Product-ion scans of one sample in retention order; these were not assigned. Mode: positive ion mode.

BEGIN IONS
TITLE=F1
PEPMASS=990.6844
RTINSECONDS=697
245.7899 7
266.9661 5
326.3767 100
327.3845 29
328.3863 14
331.7262 6
381.1016 5
619.4426 5
708.9712 6
729.0057 6
902.9633 6
END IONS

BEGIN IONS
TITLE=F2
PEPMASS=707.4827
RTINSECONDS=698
80.9524 6
135.0058 5
158.9673 6
176.0635 9
337.2774 9
401.3474 5
495.2627 8
607.4214 7
639.4028 6
639.4963 100
640.4969 42
641.5029 19
663.4443 7
END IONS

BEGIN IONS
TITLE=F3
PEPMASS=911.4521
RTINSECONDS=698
124.0855 12
158.9646 12
226.9526 100
247.1671 24
294.9373 15
297.9397 5
299.1320 6
522.9915 6
638.1366 5
END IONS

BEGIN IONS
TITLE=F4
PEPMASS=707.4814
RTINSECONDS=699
156.9883 4
160.0930 5
226.9435 5
288.0075 4
337.2744 11
359.2569 7
368.9893 6
495.2740 6
551.3332 5
607.3853 12
639.3824 4
639.4899 100
640.4971 32
641.4952 12
END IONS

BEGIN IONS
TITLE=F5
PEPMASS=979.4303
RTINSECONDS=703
99.0792 7
158.9671 14
220.9820 6
226.9512 100
294.9439 6
362.9285 17
364.1101 5
640.5093 5
796.5861 6
END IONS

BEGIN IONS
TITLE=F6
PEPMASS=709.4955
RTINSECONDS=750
176.0476 6
216.9263 6
251.1428 6
294.1169 7
418.2703 6
440.0227 6
641.2953 6
641.5134 100
642.5134 59
643.5146 15
707.1454 6
END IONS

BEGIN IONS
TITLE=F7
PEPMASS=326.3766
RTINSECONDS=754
184.2037 13
185.2073 2
186.2204 100
187.2238 14
326.3754 98
END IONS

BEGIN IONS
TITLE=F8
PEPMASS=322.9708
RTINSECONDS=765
150.9608 15
184.1893 33
184.2078 33
186.2235 100
END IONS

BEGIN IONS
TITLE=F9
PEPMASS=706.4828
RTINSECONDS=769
157.1245 11
175.1315 15
215.1446 14
226.9478 11
244.1640 11
247.8300 27
380.2444 20
389.2521 19
409.2644 16
438.2899 12
447.2950 13
467.3105 15
679.4583 10
706.4821 100
END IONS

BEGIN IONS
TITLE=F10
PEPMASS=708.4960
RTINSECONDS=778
158.9671 8
186.1334 8
226.9516 9
244.1695 9
389.2495 12
390.2607 8
437.1977 8
438.2789 12
438.7930 10
563.3726 9
621.4231 8
706.1447 63
706.4904 100
706.8176 58
END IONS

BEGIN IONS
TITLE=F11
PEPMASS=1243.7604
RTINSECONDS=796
186.0778 9
204.0863 22
205.1165 4
206.0999 4
366.1410 100
367.1425 30
528.1915 6
END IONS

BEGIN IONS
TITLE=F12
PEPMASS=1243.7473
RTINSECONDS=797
138.0614 7
186.0727 6
204.0873 16
205.0966 7
321.9950 7
366.1392 100
367.1354 17
END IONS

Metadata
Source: Mus musculus
Mass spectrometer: maXis
Study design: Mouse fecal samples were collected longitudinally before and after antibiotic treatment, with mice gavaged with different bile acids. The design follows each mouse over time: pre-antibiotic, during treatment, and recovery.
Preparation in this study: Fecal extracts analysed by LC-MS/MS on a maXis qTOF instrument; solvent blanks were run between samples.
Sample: material: feces; method: maXis qTOF, LC-MS/MS; treatment: antibiotics (ampicillin, vancomycin, neomycin, metronidazole) and bile acid gavage; time: 24 hours
Project: Antibiotic Mice Gavage Fecal Longitudinal Study
